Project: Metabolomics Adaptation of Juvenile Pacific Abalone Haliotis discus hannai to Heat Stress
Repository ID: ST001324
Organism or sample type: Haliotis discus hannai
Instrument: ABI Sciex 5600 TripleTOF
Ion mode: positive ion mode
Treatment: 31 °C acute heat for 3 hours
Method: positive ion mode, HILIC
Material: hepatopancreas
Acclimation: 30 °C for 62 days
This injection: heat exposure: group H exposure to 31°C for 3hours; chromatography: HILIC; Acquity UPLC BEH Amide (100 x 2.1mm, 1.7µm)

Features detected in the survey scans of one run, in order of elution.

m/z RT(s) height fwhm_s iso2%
242.056 161 5.4e3 3 -
307.094 161 4.9e3 11 -
564.400 161 4.5e3 3 -
469.336 161 3.5e3 20 -
120.898 161 2.7e3 4 -
219.100 161 2.6e3 2 -
267.285 162 7.9e3 4 -
154.042 162 7.7e3 38 -
116.904 162 6.5e3 80 -
213.159 162 6.0e3 3 -
442.349 162 5.9e3 5 -
496.359 162 5.8e3 4 -
266.085 162 4.8e3 4 -
200.045 162 4.2e3 2 -
221.094 162 4.1e3 4 -
610.331 162 3.3e3 3 -
265.103 162 3.0e3 3 -
428.247 162 2.7e3 3 -
344.251 163 2.4e4 3 -
238.092 163 1.7e4 3 -
494.344 163 1.6e4 3 -
289.084 163 1.5e4 13 21
594.350 163 1.5e4 3 -
596.368 163 1.2e4 3 -
278.105 163 8.8e3 12 -
707.297 163 8.6e3 23 -
281.050 163 7.7e3 112 -
356.277 163 6.8e3 6 -
372.076 163 5.9e3 3 -
252.142 163 5.5e3 3 -
155.118 163 5.4e3 3 -
84.079 163 5.3e3 3 -
414.317 163 4.3e3 4 -
245.093 163 3.9e3 6 -
495.356 163 3.9e3 4 -
336.250 163 3.8e3 2 -
615.343 163 3.6e3 3 -
588.339 163 2.7e3 3 -
166.085 163 1.5e4 3 -
562.381 163 6.5e3 3 -
584.369 163 4.1e3 3 -
586.317 163 4.1e3 3 -
102.127 163 3.3e3 4 -
326.205 163 3.2e3 4 -
291.194 163 2.7e3 4 -
560.366 164 6.1e3 3 -
174.090 164 5.0e3 3 -
648.331 164 4.9e3 3 -
554.353 164 3.5e3 3 -
1121.740 164 2.8e3 3 -
248.124 164 2.6e3 4 -
315.273 165 1.5e4 2 -
412.304 165 8.7e3 6 -
762.270 165 6.5e3 11 -
194.096 165 6.5e3 4 -
1119.731 165 5.9e3 4 -
508.375 165 5.7e3 3 -
708.301 165 4.7e3 16 -
83.951 165 4.3e3 6 -
607.055 165 2.6e3 10 -
536.370 165 2.7e4 4 12
592.336 165 2.5e4 3 -
466.351 165 1.5e4 3 -
526.328 165 1.5e4 3 -
141.137 165 1.5e4 2 -
218.095 165 1.0e4 2 -
582.290 165 7.3e3 2 -
559.355 165 6.6e3 4 -
622.312 165 4.8e3 3 -
1125.683 165 4.2e3 3 -
543.660 165 3.8e3 3 -
656.074 165 3.8e3 3 -
439.322 165 3.4e3 8 -
114.090 165 3.2e3 6 -
1091.697 166 1.4e4 3 -
537.168 166 7.6e3 8 -
1099.664 166 4.9e3 3 -
758.272 166 4.2e3 13 -
492.233 166 3.6e3 3 -
298.082 166 3.0e3 21 -
540.655 166 1.6e4 4 -
464.335 166 1.3e4 4 -
472.396 166 1.0e4 4 -
1097.653 166 8.6e3 3 -
180.995 166 6.5e3 3 -
1107.632 166 4.9e3 3 -
618.259 166 2.6e3 3 -
436.301 166 2.5e3 6 -
1043.701 167 2.6e4 3 -
1105.616 167 5.5e3 3 -
356.148 167 4.6e3 4 -
1037.653 168 2.1e4 6 54
504.342 168 1.0e4 3 -
620.298 168 7.8e3 3 -
153.128 168 2.6e3 7 -
87.043 168 1.6e4 2 -
1041.689 168 1.4e4 3 -
249.143 168 4.4e3 4 -
200.127 168 4.1e3 4 -
612.182 168 2.8e3 13 -
